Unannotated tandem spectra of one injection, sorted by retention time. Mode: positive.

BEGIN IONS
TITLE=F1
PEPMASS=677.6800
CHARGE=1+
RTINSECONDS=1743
339.3401 100
340.3310 54
338.3322 51
184.0264 21
621.3920 10
659.4555 5
660.4424 5
322.3042 4
184.9924 4
617.4575 4
END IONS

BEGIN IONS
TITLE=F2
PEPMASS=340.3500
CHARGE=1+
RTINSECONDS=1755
322.2737 100
304.2533 53
323.2719 40
305.2628 20
255.1922 5
241.1685 4
269.2056 4
283.2249 3
227.1631 3
213.1450 3
END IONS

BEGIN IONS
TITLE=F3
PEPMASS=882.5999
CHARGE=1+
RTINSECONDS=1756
864.6014 100
622.5217 99
544.3439 80
795.5516 68
865.5134 26
863.9283 21
282.9843 21
572.4688 21
623.4609 18
697.4841 17
END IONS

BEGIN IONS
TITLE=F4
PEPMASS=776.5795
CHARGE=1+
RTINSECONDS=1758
184.0192 100
591.5591 95
758.6075 95
577.5523 18
184.8414 4
759.5535 2
END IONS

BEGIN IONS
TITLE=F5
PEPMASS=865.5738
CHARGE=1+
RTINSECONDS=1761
680.5837 100
847.5615 59
654.6508 28
848.4509 16
605.6324 15
679.7924 13
805.7426 8
473.5522 6
764.5565 6
606.6451 6
END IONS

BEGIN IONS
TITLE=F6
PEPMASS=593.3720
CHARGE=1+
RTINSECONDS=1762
537.4140 100
575.4706 94
298.2818 27
585.0634 25
547.5270 21
519.3739 15
266.2788 15
576.4729 13
536.4325 13
574.5450 13
END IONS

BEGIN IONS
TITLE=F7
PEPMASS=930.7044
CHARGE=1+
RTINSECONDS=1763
912.7125 100
287.0302 32
895.6398 29
659.3525 27
656.6796 22
299.0389 20
886.7469 19
868.8264 19
670.5366 16
874.6440 15
END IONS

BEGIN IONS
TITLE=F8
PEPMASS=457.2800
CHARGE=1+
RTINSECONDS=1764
457.2844 100
401.2220 80
345.1599 20
END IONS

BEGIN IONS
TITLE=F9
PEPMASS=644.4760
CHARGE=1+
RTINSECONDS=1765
132.0566 100
359.2679 86
341.2644 63
626.5074 57
285.1702 41
627.5398 39
585.4073 29
625.6684 18
191.0687 18
588.4304 18
END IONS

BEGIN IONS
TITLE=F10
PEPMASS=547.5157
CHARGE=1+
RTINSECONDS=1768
210.1345 100
530.5092 85
227.1553 34
529.4783 4
512.4954 3
505.2916 3
209.2184 2
513.4563 2
END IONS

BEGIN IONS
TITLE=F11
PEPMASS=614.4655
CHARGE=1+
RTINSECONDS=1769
597.3584 100
327.2611 62
596.4639 62
558.4038 39
328.2692 34
481.3641 27
579.4354 23
595.7682 20
270.2036 17
269.1665 17
END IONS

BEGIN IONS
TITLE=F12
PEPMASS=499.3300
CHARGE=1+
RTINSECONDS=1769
443.2683 100
499.3308 77
387.2060 51
331.1440 6
END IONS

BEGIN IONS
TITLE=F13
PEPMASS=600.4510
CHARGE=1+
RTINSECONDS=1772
313.2433 100
314.2456 44
582.4467 15
583.4090 15
513.3842 14
544.3326 12
269.1737 8
270.2838 7
203.2292 5
271.2111 5
END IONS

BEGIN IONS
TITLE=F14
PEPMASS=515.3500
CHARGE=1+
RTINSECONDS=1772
459.2914 100
458.2877 28
403.2339 13
403.1923 9
402.2242 8
415.3157 5
270.2772 5
363.2467 4
433.3255 3
457.2814 2
END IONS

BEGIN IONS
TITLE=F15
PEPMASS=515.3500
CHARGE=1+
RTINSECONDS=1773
458.2925 100
459.2388 61
457.3451 14
459.9736 3
END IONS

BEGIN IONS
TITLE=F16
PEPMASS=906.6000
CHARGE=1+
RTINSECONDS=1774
888.7136 100
646.6270 92
889.7390 36
877.7736 27
607.6806 26
648.5640 20
650.6203 17
283.2019 14
847.7562 14
674.5297 14
END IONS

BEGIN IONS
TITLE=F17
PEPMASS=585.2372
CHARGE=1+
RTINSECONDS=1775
568.2645 100
529.3484 64
567.6380 32
211.1606 25
339.9682 19
566.4937 12
298.2773 8
297.1393 8
528.3616 5
374.4105 5
END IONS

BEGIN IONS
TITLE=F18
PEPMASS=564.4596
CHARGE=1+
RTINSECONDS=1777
270.2517 100
508.4264 26
546.4694 25
265.1106 8
316.2942 5
321.1769 3
423.3795 3
221.0804 2
END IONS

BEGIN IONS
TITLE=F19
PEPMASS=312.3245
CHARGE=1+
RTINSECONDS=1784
294.2209 100
295.2733 26
282.2834 23
102.1244 14
277.3154 13
276.3304 12
256.2138 11
255.2057 10
284.2344 9
144.1118 8
END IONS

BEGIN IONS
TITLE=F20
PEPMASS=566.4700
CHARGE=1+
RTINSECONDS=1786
566.4747 100
548.4648 34
298.3091 15
295.1890 9
356.2410 7
271.2811 7
270.2777 6
338.2310 6
316.3196 2
272.2841 1
END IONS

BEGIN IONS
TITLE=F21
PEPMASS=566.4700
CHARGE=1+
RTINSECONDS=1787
548.4953 100
298.2900 16
549.4835 6
271.2443 5
270.2555 5
356.2376 4
295.1460 4
510.3714 4
316.2871 3
272.2521 3
END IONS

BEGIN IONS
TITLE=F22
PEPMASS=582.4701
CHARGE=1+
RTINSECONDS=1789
372.2978 100
298.2797 65
564.4697 63
373.3010 59
316.2987 57
526.2935 8
565.4191 6
456.3254 5
354.2705 4
311.1485 4
END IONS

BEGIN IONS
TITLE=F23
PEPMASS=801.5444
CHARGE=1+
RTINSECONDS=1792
219.0933 100
784.5239 30
783.6700 21
184.0059 18
782.6595 10
728.3642 9
203.0735 6
580.3830 5
620.4294 4
621.4323 4
END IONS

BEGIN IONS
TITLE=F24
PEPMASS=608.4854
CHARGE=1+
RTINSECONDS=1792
298.2820 100
590.5015 27
299.2717 6
337.1643 5
552.3907 5
591.4710 4
266.2229 3
267.2077 2
265.1885 2
END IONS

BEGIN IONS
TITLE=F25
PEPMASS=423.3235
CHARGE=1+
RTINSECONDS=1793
367.2523 100
408.3030 72
405.3436 50
395.2903 13
406.3392 11
311.2462 6
404.4284 6
339.2098 5
357.3307 4
407.3576 4
END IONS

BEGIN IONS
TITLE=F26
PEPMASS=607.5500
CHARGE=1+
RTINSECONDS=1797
298.2826 100
590.5175 26
551.3443 12
266.2348 11
265.2054 8
337.1728 5
267.2286 5
268.2208 4
589.4754 4
547.4601 3
END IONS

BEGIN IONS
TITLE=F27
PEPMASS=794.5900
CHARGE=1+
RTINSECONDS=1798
609.5903 100
184.0141 89
776.5889 74
607.6023 50
523.4749 34
608.6185 30
436.3272 30
653.5748 29
549.5524 22
408.3283 18
END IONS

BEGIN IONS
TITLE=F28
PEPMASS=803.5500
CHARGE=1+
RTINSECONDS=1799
219.1492 100
785.6638 85
220.1542 84
786.5514 71
604.6022 56
618.5955 42
184.0171 22
221.1586 18
730.5578 16
339.2859 11
END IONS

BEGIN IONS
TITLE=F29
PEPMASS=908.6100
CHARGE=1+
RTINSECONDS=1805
648.6066 100
890.7714 26
283.1007 20
879.6550 13
626.5867 13
650.5652 12
647.5805 12
723.6838 6
628.6710 5
872.6793 5
END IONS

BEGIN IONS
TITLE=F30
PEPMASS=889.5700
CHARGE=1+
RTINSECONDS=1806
283.0172 100
184.0723 45
284.0212 28
505.2281 19
285.0235 17
607.5543 11
734.6353 7
506.0786 7
515.7004 7
313.0478 7
END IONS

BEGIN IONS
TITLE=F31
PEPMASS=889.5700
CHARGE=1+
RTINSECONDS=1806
629.5701 100
505.2984 37
871.6764 36
282.9674 24
628.5646 19
889.5784 12
607.6866 10
627.6152 8
284.0623 7
605.4641 7
END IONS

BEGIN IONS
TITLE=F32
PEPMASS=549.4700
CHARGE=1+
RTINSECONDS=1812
270.2481 100
271.2587 95
493.3386 55
219.1325 21
220.1023 14
531.4762 11
306.1789 10
305.1465 8
492.5714 5
437.2180 4
END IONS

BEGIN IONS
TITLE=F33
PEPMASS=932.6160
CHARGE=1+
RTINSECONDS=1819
914.6578 100
932.6108 68
286.9720 61
897.5515 26
915.7184 16
872.6213 15
863.0060 12
672.4465 11
785.4424 9
929.8820 8
END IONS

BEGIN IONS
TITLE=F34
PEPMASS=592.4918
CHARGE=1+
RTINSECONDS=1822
298.2958 100
574.5213 39
321.2020 18
575.4830 5
265.1630 3
299.3080 3
END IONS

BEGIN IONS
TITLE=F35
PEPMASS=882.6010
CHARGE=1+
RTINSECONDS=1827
622.4946 100
864.5731 63
283.0580 21
795.5444 20
865.4931 14
623.6064 12
683.6221 9
184.0403 8
752.5937 7
627.5703 7
END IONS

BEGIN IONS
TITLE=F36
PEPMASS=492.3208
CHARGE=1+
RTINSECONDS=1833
475.3331 100
436.2671 30
474.4409 23
286.2685 20
270.2514 8
288.2608 7
473.5656 6
435.3246 5
184.0558 4
422.3326 4
END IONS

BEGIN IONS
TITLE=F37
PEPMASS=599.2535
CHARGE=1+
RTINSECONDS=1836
582.0980 100
313.2470 74
225.1727 30
339.9527 16
543.3502 7
269.1868 6
203.0833 2
582.7006 2
END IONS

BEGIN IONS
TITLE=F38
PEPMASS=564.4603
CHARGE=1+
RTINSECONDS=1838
270.2472 100
508.4294 45
546.4621 22
265.1167 11
528.3753 10
321.1769 3
221.0755 2
507.7319 2
END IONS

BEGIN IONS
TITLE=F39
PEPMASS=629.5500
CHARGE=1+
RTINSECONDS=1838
341.3177 100
342.3062 47
345.2685 23
343.3047 20
271.2208 9
289.2202 6
267.1877 5
611.5457 4
555.5292 4
573.4702 3
END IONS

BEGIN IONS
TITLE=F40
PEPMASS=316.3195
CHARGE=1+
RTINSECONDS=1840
270.2240 100
298.3482 42
106.0650 20
299.2117 7
260.0656 7
288.2975 5
287.2699 5
256.2428 4
284.3075 4
245.1906 4
END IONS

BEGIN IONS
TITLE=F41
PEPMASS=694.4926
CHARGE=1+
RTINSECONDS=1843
607.4051 100
638.4255 27
184.0189 22
676.5017 16
337.2873 7
514.4714 5
677.4734 5
608.4047 3
319.3481 3
658.3018 3
END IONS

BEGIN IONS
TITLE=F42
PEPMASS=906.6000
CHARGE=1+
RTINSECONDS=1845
646.5640 100
888.5849 100
906.6003 92
870.7621 42
889.6872 41
645.6598 39
821.5706 33
846.7231 29
860.4293 28
894.5644 26
END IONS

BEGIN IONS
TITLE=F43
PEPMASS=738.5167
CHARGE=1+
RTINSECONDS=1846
720.5146 100
184.0199 92
375.2332 76
597.4893 67
364.3203 24
185.0401 19
721.4254 18
378.3007 18
682.4579 12
475.4536 10
END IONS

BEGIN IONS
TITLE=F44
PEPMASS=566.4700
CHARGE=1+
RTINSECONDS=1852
548.4971 100
298.3056 91
316.3345 19
295.1535 13
549.4832 12
510.4041 12
270.2618 6
530.3724 5
356.2215 5
271.3398 4
END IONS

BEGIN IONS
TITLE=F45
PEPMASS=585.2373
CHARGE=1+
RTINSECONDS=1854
529.3092 100
568.0282 19
473.2350 13
211.1335 4
339.9843 2
END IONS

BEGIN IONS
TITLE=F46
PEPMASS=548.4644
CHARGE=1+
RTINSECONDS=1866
530.4297 100
270.2599 92
548.4609 69
394.4179 34
219.1415 22
305.1931 12
492.4287 8
376.4131 4
531.4867 3
505.3806 3
END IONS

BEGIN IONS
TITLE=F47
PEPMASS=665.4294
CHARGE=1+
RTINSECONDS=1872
647.4473 100
609.3852 51
591.3804 12
443.2602 4
553.3280 4
499.3222 3
END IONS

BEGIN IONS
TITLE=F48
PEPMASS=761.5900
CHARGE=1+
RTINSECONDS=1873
184.0185 100
185.0077 16
607.5753 14
743.5538 12
523.3722 6
522.3925 4
506.4265 4
576.5293 3
507.4721 3
744.5683 3
END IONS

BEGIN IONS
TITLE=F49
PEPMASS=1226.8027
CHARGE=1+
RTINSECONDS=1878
1041.6031 100
985.5895 72
1097.6547 57
1153.6606 14
1079.6621 7
875.6478 6
984.9750 5
1023.6107 5
967.6166 4
931.7239 4
END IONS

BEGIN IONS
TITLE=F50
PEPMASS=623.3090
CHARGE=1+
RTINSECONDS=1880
567.3412 100
606.2165 49
267.2213 27
321.9842 14
511.2823 10
567.9979 4
357.0045 3
566.5084 2
END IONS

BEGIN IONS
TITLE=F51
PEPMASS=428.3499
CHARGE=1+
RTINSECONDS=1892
355.0396 100
299.0503 81
288.2717 26
411.3062 19
410.4498 19
243.0174 14
311.2726 7
409.3800 6
341.0325 5
309.2805 4
END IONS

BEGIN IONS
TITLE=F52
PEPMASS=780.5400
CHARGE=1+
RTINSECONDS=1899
183.9917 100
185.0025 22
762.6152 18
639.5048 17
186.0521 9
621.4952 8
593.5056 6
650.5671 6
721.5477 5
622.5165 5
END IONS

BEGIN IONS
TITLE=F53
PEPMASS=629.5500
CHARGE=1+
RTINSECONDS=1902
341.2955 100
342.2913 54
345.2610 22
343.2870 21
271.2034 9
289.2169 7
611.5441 6
267.2096 5
573.4689 4
203.1393 4
END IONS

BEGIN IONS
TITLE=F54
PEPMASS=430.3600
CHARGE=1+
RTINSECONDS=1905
311.2922 100
357.1804 83
356.2024 51
300.2213 46
301.1696 41
412.3964 36
320.8926 33
413.2666 32
342.0166 20
318.8952 16
END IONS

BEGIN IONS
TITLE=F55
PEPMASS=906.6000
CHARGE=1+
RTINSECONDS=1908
646.5951 100
888.6707 83
906.5982 76
645.5638 29
889.7944 20
819.5919 14
870.6953 12
622.4387 12
860.6799 11
624.2753 11
END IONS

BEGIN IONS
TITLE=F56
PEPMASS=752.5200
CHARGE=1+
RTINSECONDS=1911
184.0204 100
498.3265 20
497.3647 17
392.2661 11
734.5063 10
496.3089 7
611.5233 5
361.2856 3
479.4572 3
480.4077 2
END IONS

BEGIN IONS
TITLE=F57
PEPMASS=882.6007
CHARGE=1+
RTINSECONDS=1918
622.5651 100
864.5703 80
795.5192 47
621.5367 19
683.6781 18
600.5000 16
720.6818 16
283.0042 15
699.5590 14
623.5101 14
END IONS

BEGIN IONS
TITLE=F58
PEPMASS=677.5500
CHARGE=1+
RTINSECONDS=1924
184.0219 100
185.0200 30
659.5362 17
186.0484 13
621.4427 4
660.5090 3
617.5058 2
END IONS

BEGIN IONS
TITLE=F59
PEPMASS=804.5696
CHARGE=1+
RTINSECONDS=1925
605.5638 100
183.9838 14
619.5668 12
786.6157 3
END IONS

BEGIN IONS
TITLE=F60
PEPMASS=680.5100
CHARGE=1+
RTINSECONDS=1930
184.0322 100
185.0011 30
186.0322 11
624.4094 4
END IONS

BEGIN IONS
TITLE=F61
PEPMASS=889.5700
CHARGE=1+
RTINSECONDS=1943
629.5394 100
505.2517 35
871.6783 33
628.6174 19
282.9837 17
627.6450 11
853.6315 7
860.3552 6
872.5719 6
607.6266 6
END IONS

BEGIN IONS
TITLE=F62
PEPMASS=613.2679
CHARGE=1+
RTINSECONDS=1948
596.2474 100
239.1812 47
339.9761 19
595.6247 12
327.3938 4
594.6147 3
557.4204 3
END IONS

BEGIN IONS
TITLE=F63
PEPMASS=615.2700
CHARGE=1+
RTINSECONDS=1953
598.2366 100
239.1518 28
597.6122 17
341.9489 10
341.1124 9
240.1621 9
241.1443 9
327.3335 4
339.9563 4
559.3046 3
END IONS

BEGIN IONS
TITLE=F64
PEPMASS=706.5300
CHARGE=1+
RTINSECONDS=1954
183.9941 100
184.9851 22
186.0043 10
339.9466 8
650.4027 6
349.3013 4
594.2640 3
566.1215 3
580.2317 2
538.1710 2
END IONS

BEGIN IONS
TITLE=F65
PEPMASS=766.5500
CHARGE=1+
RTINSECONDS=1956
184.0345 100
625.5308 68
748.5521 29
749.5185 13
403.2386 8
581.5746 6
706.5108 6
377.2419 5
364.3206 4
679.4545 4
END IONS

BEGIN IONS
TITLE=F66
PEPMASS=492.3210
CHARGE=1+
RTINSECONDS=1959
474.5151 100
475.3594 31
436.3033 12
437.2078 10
254.2533 5
445.2678 5
446.3055 3
473.4351 3
435.3371 2
280.2341 2
END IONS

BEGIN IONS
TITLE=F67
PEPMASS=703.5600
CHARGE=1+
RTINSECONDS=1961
184.0181 100
185.1117 28
685.6671 20
186.0447 10
END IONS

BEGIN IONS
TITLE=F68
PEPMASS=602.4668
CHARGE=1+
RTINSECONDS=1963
570.5090 100
584.4998 17
546.3451 14
313.2641 11
314.2947 10
585.4633 9
263.1913 7
345.2343 7
341.4153 6
265.2254 6
END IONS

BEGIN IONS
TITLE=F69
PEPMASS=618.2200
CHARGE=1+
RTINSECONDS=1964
600.5111 100
341.2795 74
562.3981 67
599.5529 59
601.4360 54
561.3386 30
280.1539 26
558.4014 23
342.3084 15
582.5214 15
END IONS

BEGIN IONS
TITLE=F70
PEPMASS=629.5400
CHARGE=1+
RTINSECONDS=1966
341.2822 100
342.2766 53
343.2778 26
345.2639 25
271.2137 10
289.2152 7
267.2259 6
611.5403 4
573.4540 4
555.5082 4
END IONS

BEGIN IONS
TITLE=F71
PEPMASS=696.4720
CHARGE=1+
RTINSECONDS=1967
516.5049 100
679.4555 80
534.4866 43
640.3978 25
518.5078 10
678.5582 8
262.1960 6
504.4933 5
648.5242 4
184.0269 4
END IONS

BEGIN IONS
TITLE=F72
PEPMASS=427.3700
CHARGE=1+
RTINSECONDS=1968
315.1877 100
185.0824 49
269.1641 45
297.1516 29
203.0766 18
287.1768 7
128.9743 5
315.8086 3
409.3567 3
371.1978 3
END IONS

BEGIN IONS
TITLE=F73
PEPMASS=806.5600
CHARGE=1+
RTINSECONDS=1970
184.0149 100
184.9799 20
607.5810 14
788.4797 9
186.0004 5
621.4876 5
606.5930 3
605.6765 2
END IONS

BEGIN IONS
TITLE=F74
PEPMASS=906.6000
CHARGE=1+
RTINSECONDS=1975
646.5512 100
897.1104 44
888.7455 32
878.3772 27
721.5737 21
832.7465 15
879.5870 15
862.8802 15
860.7178 13
688.8659 11
END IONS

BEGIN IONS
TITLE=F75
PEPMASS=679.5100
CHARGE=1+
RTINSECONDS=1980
184.0334 100
623.3996 82
185.0103 13
567.3460 12
661.4442 4
624.1092 3
473.2807 3
417.1875 2
END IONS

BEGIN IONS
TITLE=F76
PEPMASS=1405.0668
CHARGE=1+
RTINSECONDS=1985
887.6189 100
704.5223 81
701.5868 63
718.6528 9
715.7244 4
702.6469 2
END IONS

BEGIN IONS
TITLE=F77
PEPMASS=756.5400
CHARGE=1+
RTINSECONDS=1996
184.0011 100
184.9889 28
185.9951 11
615.4835 4
697.5612 3
255.1614 3
738.5974 3
END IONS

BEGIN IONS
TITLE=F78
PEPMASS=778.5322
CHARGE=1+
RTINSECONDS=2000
184.0110 100
593.5827 15
719.5008 10
579.5759 7
760.4736 5
718.5137 5
637.5455 3
605.6517 2
592.6291 2
END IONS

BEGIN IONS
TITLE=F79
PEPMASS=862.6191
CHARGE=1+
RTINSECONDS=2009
184.0723 100
207.9976 28
236.0281 20
146.9809 18
543.4348 15
264.2682 10
120.9654 7
521.4533 6
685.5111 6
667.4338 5
END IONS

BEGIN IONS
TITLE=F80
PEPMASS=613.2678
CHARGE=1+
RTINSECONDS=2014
596.1918 100
239.1821 43
339.9798 16
557.4048 5
327.2551 3
594.8193 3
END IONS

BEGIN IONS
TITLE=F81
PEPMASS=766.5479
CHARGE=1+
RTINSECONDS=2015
184.0062 100
625.5378 75
679.4589 50
748.5090 24
749.5079 15
403.3440 14
364.3058 6
581.6542 6
377.3052 5
707.5197 5
END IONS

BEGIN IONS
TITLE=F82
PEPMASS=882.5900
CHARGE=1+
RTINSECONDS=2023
184.0134 100
622.5989 37
185.0005 22
864.5695 21
795.5637 16
558.6249 10
557.6530 9
683.6751 9
282.9947 7
186.0341 6
END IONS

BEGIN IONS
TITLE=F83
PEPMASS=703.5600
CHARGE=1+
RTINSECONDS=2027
184.0425 100
185.0229 24
685.6730 20
186.1342 10
END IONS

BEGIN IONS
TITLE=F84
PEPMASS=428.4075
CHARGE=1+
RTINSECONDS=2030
270.2406 100
185.1018 58
410.3639 5
244.2274 3
340.9781 3
355.2023 3
318.8820 2
271.2274 2
END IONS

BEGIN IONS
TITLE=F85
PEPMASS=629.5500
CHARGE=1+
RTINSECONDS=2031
341.2955 100
342.2887 45
343.2993 27
345.2662 26
271.2145 9
289.2213 8
267.2221 6
611.4510 6
573.4584 5
555.4944 4
END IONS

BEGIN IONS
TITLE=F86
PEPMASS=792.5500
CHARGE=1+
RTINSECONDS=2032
607.5930 100
184.0322 28
606.6211 19
605.6218 13
651.6123 5
608.2129 4
774.5901 4
609.4780 2
401.2734 2
END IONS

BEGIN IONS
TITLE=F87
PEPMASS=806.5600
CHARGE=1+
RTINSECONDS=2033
184.0394 100
607.6171 25
184.9640 13
621.6860 7
665.5680 7
788.7005 6
606.6035 6
605.6109 4
186.0385 3
747.6655 2
END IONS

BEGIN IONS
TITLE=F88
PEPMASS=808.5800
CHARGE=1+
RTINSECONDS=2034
184.0467 100
790.6202 54
650.4922 25
649.4863 16
482.3699 13
667.5729 9
621.4957 7
678.4988 7
623.5776 6
537.4292 6
END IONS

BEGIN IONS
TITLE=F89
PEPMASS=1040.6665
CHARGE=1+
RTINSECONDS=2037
1022.7117 100
536.6028 13
860.7202 6
554.6357 4
698.6973 4
1005.7405 3
996.0607 3
518.6835 3
861.5120 3
END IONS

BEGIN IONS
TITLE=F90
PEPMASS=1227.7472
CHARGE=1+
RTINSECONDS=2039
1209.8802 100
1154.7789 59
844.7276 53
1042.6438 49
1098.7653 37
1006.7704 36
1024.7679 33
986.5320 32
900.7178 22
862.8356 21
END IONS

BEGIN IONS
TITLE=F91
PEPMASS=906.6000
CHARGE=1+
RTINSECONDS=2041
888.7476 100
646.5826 91
889.9138 41
819.5201 21
846.2978 19
832.7130 18
844.3408 16
860.7598 16
677.2475 12
897.8583 12
END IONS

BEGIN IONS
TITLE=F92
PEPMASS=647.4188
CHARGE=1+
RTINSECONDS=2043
591.3571 100
535.2946 76
647.4195 64
479.2326 11
END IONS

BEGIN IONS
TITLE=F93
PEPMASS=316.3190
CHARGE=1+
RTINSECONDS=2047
298.2828 100
270.2184 78
106.0638 37
297.2943 36
299.1878 24
260.2248 14
88.1161 10
254.2616 8
256.1715 8
188.1135 6
END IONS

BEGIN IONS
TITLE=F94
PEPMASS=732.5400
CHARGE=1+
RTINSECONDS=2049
184.0230 100
185.0148 27
186.0241 12
END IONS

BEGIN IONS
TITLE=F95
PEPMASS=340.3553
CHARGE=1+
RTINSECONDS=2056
322.3083 100
304.2845 53
265.2293 39
323.3170 28
247.2245 20
284.1738 18
305.2756 14
266.2512 14
135.0647 12
121.0593 10
END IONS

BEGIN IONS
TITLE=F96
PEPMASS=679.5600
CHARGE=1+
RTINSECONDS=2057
623.4092 100
184.0194 73
661.4750 57
185.0188 19
595.4100 17
567.3398 15
185.9998 6
605.4124 5
607.4209 4
662.4923 2
END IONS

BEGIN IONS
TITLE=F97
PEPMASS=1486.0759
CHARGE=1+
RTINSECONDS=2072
756.5610 100
730.5413 90
770.6696 14
744.5958 12
782.7015 7
1427.1105 5
731.5707 4
705.6469 4
755.7723 4
913.6735 4
END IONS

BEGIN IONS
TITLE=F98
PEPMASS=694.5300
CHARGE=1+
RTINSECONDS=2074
184.0047 100
185.0004 30
336.1972 18
186.0047 15
638.4213 10
570.4995 7
359.3235 6
676.4771 5
337.3118 3
END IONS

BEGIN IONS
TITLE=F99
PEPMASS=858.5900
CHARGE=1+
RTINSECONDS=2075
184.0147 100
185.0040 18
673.5663 17
282.9684 11
840.6459 10
771.5758 9
841.6602 4
577.5958 4
186.0644 4
799.5889 4
END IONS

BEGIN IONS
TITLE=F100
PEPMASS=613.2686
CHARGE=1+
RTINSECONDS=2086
596.2922 100
239.1531 47
557.3483 35
595.6141 23
339.9706 20
327.2625 15
594.4481 5
501.3585 4
556.5233 4
269.2107 3
END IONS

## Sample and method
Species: Homo sapiens
MS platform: LTQ Orbitrap Velos
Preparation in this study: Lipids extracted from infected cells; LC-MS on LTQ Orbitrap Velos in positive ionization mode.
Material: cells
Dose: MOI 5
Treatment: mock infection
Time: 48 h post-infection
Strain: 2B4
Method: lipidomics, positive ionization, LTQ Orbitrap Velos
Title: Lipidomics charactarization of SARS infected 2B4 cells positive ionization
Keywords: proteomics
